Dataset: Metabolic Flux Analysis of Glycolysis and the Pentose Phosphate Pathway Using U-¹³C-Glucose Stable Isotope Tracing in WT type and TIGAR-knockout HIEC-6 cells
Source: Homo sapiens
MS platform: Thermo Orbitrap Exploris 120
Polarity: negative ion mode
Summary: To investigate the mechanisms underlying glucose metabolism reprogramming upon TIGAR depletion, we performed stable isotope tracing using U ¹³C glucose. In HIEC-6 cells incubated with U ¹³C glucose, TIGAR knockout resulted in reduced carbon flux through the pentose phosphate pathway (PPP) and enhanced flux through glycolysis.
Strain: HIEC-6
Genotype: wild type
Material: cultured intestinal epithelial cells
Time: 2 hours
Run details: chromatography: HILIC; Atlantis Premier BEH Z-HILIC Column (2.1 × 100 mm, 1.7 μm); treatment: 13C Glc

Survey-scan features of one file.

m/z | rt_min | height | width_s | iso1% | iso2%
203.087 | 3.37 | 1.9e6 | 1 | - | -
128.035 | 3.40 | 8.9e6 | 1 | - | -
221.053 | 3.42 | 1.3e7 | 10 | - | -
215.033 | 3.42 | 2.1e7 | 10 | 7 | 35
223.050 | 3.42 | 4.5e6 | 5 | - | -
129.039 | 3.43 | 3.8e6 | 1 | - | -
89.024 | 3.44 | 2.1e6 | 2 | - | -
128.035 | 3.45 | 1.3e8 | 4 | - | -
132.900 | 3.45 | 1.9e6 | 2 | - | -
135.895 | 3.46 | 4.5e6 | 2 | - | -
258.110 | 3.46 | 3.1e6 | 3 | 13 | 8
134.895 | 3.48 | 4.9e7 | 2 | - | -
167.834 | 3.48 | 1.3e7 | 4 | - | -
129.039 | 3.48 | 6.6e6 | 2 | - | -
99.926 | 3.48 | 7.1e6 | 5 | - | -
137.892 | 3.48 | 2.1e6 | 3 | - | -
158.939 | 3.49 | 2.6e6 | 2 | - | -
89.024 | 3.49 | 2.5e6 | 2 | - | -
116.929 | 3.49 | 2.4e6 | 4 | - | -
129.039 | 3.50 | 9.9e6 | 3 | 9 | 2
92.928 | 3.50 | 1.9e6 | 2 | - | -
128.035 | 3.50 | 1.7e8 | 3 | 0 | 1
134.895 | 3.50 | 8.4e7 | 2 | - | -
169.831 | 3.50 | 1.9e6 | 7 | - | -
202.079 | 3.51 | 2.4e6 | 9 | - | -
163.840 | 3.51 | 5.0e7 | 7 | 0 | 101
162.842 | 3.51 | 4.1e7 | 6 | - | -
164.839 | 3.51 | 3.6e7 | 7 | 1 | 35
135.895 | 3.51 | 1.0e7 | 3 | - | -
168.832 | 3.51 | 7.2e6 | 7 | - | -
99.926 | 3.51 | 5.5e6 | 3 | - | -
223.050 | 3.51 | 3.3e6 | 6 | - | -
110.899 | 3.51 | 2.4e6 | 1 | - | -
167.834 | 3.52 | 1.8e7 | 3 | - | -
244.094 | 3.52 | 4.9e6 | 3 | 10 | -
116.929 | 3.52 | 2.9e6 | 1 | - | -
158.939 | 3.53 | 3.9e6 | 2 | - | -
134.895 | 3.54 | 1.1e8 | 3 | 0 | 32
135.895 | 3.54 | 1.3e7 | 3 | 6 | 31
132.900 | 3.54 | 5.9e6 | 6 | - | -
158.939 | 3.54 | 5.6e6 | 4 | 3 | 3
116.929 | 3.54 | 4.5e6 | 2 | - | -
216.854 | 3.54 | 3.2e6 | 2 | - | -
134.895 | 3.56 | 1.0e8 | 2 | - | -
136.892 | 3.56 | 3.3e7 | 1 | - | -
110.899 | 3.56 | 6.0e6 | 2 | - | -
108.902 | 3.56 | 8.4e6 | 4 | - | -
137.892 | 3.56 | 3.8e6 | 2 | - | -
116.929 | 3.57 | 6.9e6 | 1 | - | -
110.899 | 3.58 | 3.9e6 | 2 | - | -
89.024 | 3.58 | 8.0e6 | 1 | - | -
92.034 | 3.59 | 3.4e6 | 2 | - | -
132.946 | 3.59 | 3.6e6 | 2 | 3 | 30
156.991 | 3.59 | 1.6e7 | 3 | 4 | 7
352.945 | 3.59 | 4.0e6 | 2 | 9 | 22
450.922 | 3.59 | 2.1e6 | 2 | 10 | 30
141.017 | 3.59 | 2.0e6 | 2 | - | -
254.968 | 3.59 | 1.9e6 | 2 | 8 | 14
92.034 | 3.64 | 2.9e6 | 2 | - | -
89.024 | 3.64 | 7.0e6 | 3 | - | -
215.033 | 3.65 | 6.2e6 | 2 | 7 | 34
221.053 | 3.65 | 3.7e6 | 2 | - | -
179.056 | 3.65 | 2.7e6 | 2 | 7 | -
373.125 | 3.65 | 2.2e6 | 2 | 6 | 3
367.105 | 3.65 | 2.0e6 | 2 | 15 | 3
92.034 | 3.66 | 3.3e6 | 2 | - | -
89.024 | 3.66 | 7.2e6 | 3 | 4 | -
244.094 | 3.67 | 5.5e6 | 2 | 12 | 1
141.017 | 3.69 | 2.4e6 | 3 | 5 | 1
156.991 | 3.69 | 1.1e7 | 3 | 5 | 8
352.945 | 3.69 | 2.6e6 | 3 | 9 | 22
89.024 | 3.70 | 5.4e6 | 2 | - | -
74.024 | 3.71 | 2.5e6 | 3 | - | -
118.041 | 3.71 | 2.3e6 | 2 | - | -
92.034 | 3.72 | 3.6e6 | 3 | - | -
113.024 | 3.72 | 3.5e6 | 7 | 6 | 2
71.014 | 3.72 | 3.5e6 | 8 | 4 | 3
128.035 | 3.72 | 3.1e6 | 6 | - | -
85.029 | 3.72 | 2.1e6 | 7 | 5 | 10
179.056 | 3.72 | 2.1e6 | 3 | - | -
101.024 | 3.72 | 1.9e6 | 2 | 5 | 9
116.929 | 3.76 | 2.4e6 | 2 | - | -
116.929 | 3.78 | 3.9e6 | 5 | - | -
215.033 | 3.78 | 3.4e6 | 4 | - | -
134.895 | 3.79 | 3.6e6 | 1 | - | -
194.906 | 3.79 | 2.1e6 | 6 | - | -
234.976 | 3.82 | 4.5e6 | 24 | - | -
116.929 | 3.86 | 4.5e6 | 1 | - | -
136.892 | 3.86 | 4.4e6 | 7 | - | -
134.895 | 3.86 | 1.4e7 | 2 | - | -
163.840 | 3.87 | 5.4e6 | 2 | - | -
165.837 | 3.87 | 5.3e6 | 2 | - | -
128.035 | 3.87 | 2.3e6 | 1 | - | -
365.962 | 3.87 | 2.6e7 | 2 | 9 | 69
568.084 | 3.87 | 8.7e6 | 2 | 18 | 37
158.939 | 3.87 | 4.6e6 | 2 | - | -
369.956 | 3.87 | 3.4e6 | 2 | - | -
329.986 | 3.87 | 3.3e6 | 6 | - | -
770.207 | 3.88 | 1.0e7 | 2 | 48 | 19
769.208 | 3.88 | 5.5e6 | 5 | - | -
513.146 | 3.88 | 1.0e7 | 5 | 25 | 17
240.091 | 3.89 | 4.7e6 | 3 | - | -
475.190 | 3.90 | 6.5e7 | 3 | 17 | 10
565.230 | 3.90 | 2.2e7 | 2 | 22 | -
337.017 | 3.90 | 2.0e7 | 4 | 6 | 4
79.956 | 3.90 | 4.0e6 | 3 | - | -
237.091 | 3.90 | 1.2e9 | 3 | 9 | 5
202.079 | 3.90 | 8.8e6 | 3 | 13 | -
79.957 | 3.90 | 3.5e6 | 3 | - | -
327.131 | 3.90 | 3.2e6 | 3 | 19 | -
242.043 | 3.90 | 3.1e6 | 2 | - | -
201.071 | 3.90 | 2.8e6 | 3 | - | -
238.091 | 3.91 | 7.0e6 | 3 | - | -
203.087 | 3.91 | 6.3e6 | 3 | - | -
238.088 | 3.92 | 7.0e6 | 3 | - | -
338.016 | 3.92 | 2.1e6 | 4 | - | -
173.057 | 3.92 | 3.1e6 | 2 | - | -
165.837 | 3.93 | 2.3e6 | 1 | - | -
497.172 | 3.94 | 1.2e7 | 6 | 18 | 3
128.035 | 3.94 | 2.4e6 | 2 | - | -
134.895 | 3.95 | 1.5e7 | 3 | - | -
163.840 | 3.96 | 6.8e6 | 2 | - | -
165.837 | 3.96 | 6.4e6 | 2 | - | -
167.834 | 3.96 | 2.1e6 | 1 | 21 | 12
116.929 | 3.96 | 6.0e6 | 2 | - | -
322.069 | 3.96 | 2.2e6 | 2 | 7 | -
295.050 | 3.96 | 2.0e6 | 2 | 9 | 35
235.974 | 3.97 | 6.6e6 | 24 | 1 | -
194.906 | 3.97 | 3.0e6 | 1 | - | -
319.095 | 3.98 | 1.1e7 | 1 | - | -
483.101 | 3.98 | 2.2e6 | 1 | - | -
565.103 | 3.98 | 2.2e6 | 1 | - | -
116.972 | 3.98 | 5.7e6 | 1 | - | -
399.980 | 3.98 | 2.9e6 | 2 | - | -
317.977 | 3.98 | 1.9e6 | 4 | - | -
481.983 | 3.99 | 7.2e6 | 4 | - | -
198.976 | 3.99 | 2.4e6 | 3 | - | -
141.017 | 3.99 | 3.8e8 | 1 | - | -
116.972 | 3.99 | 8.7e6 | 2 | - | -
280.979 | 3.99 | 7.0e6 | 4 | 9 | 38
203.086 | 3.99 | 6.0e6 | 1 | - | -
444.985 | 3.99 | 5.2e6 | 4 | - | -
480.985 | 3.99 | 2.8e6 | 3 | - | -
118.970 | 3.99 | 2.4e6 | 4 | - | -
855.000 | 3.99 | 2.0e6 | 5 | - | -
526.988 | 4.00 | 6.8e6 | 4 | 15 | -
610.988 | 4.00 | 2.2e6 | 3 | - | -
362.982 | 4.00 | 7.9e6 | 3 | - | -
690.994 | 4.00 | 5.3e6 | 4 | 22 | 37
305.011 | 4.00 | 2.6e6 | 3 | - | -
203.082 | 4.01 | 3.2e6 | 4 | - | -
364.979 | 4.01 | 2.9e6 | 4 | - | -
772.997 | 4.01 | 2.9e6 | 3 | 24 | -
291.007 | 4.01 | 2.0e6 | 4 | - | -
551.032 | 4.01 | 3.2e8 | 14 | 15 | -
469.029 | 4.01 | 2.8e8 | 14 | 14 | -
961.047 | 4.01 | 3.8e7 | 11 | 30 | -
635.040 | 4.01 | 1.4e7 | 12 | 18 | -
608.991 | 4.01 | 6.3e6 | 4 | 27 | -
920.046 | 4.01 | 5.3e6 | 1 | 58 | -
88.561 | 4.01 | 4.4e6 | 2 | - | -
1003.052 | 4.01 | 2.9e6 | 5 | - | -
70.449 | 4.01 | 2.5e6 | 11 | - | -
537.017 | 4.01 | 2.0e6 | 4 | - | -
633.035 | 4.01 | 2.7e8 | 14 | - | -
70.338 | 4.01 | 1.3e7 | 3 | - | -
201.071 | 4.01 | 6.8e6 | 6 | - | -
528.984 | 4.01 | 2.2e6 | 4 | - | -
389.030 | 4.02 | 7.6e6 | 15 | - | -
961.549 | 4.02 | 4.8e6 | 8 | - | -
718.046 | 4.02 | 2.6e6 | 9 | - | -
225.024 | 4.02 | 2.3e6 | 15 | - | -
79.449 | 4.02 | 1.2e7 | 3 | - | -
97.672 | 4.02 | 2.4e6 | 3 | - | -
715.038 | 4.03 | 2.3e8 | 14 | - | -
553.037 | 4.03 | 1.2e7 | 12 | - | -
141.017 | 4.03 | 3.9e8 | 3 | - | -
879.044 | 4.03 | 5.4e7 | 12 | 24 | 8
203.087 | 4.03 | 1.4e7 | 9 | - | -
79.561 | 4.03 | 2.3e6 | 12 | - | -
797.041 | 4.04 | 9.3e7 | 13 | 22 | 7
202.079 | 4.04 | 1.9e7 | 11 | - | -
1002.049 | 4.04 | 8.2e6 | 8 | 89 | -
97.672 | 4.04 | 2.3e6 | 4 | - | -
634.039 | 4.04 | 5.1e7 | 14 | - | -
716.042 | 4.04 | 4.9e7 | 14 | 28 | -
70.338 | 4.04 | 1.3e7 | 2 | - | -
79.449 | 4.04 | 1.2e7 | 5 | - | -
471.034 | 4.04 | 8.4e6 | 14 | - | -
305.023 | 4.05 | 3.5e8 | 15 | 9 | -
387.026 | 4.05 | 3.4e8 | 15 | 12 | -
223.020 | 4.05 | 1.6e8 | 7 | - | -
1043.050 | 4.05 | 8.5e6 | 12 | 30 | -
554.040 | 4.05 | 2.5e6 | 7 | - | -
633.001 | 4.06 | 2.0e6 | 9 | - | -
124.007 | 4.06 | 9.1e6 | 2 | - | -
206.010 | 4.06 | 3.2e6 | 1 | - | -
616.025 | 4.06 | 2.9e6 | 2 | - | -
170.043 | 4.06 | 1.2e7 | 2 | 7 | -
416.053 | 4.06 | 1.1e7 | 2 | 12 | -
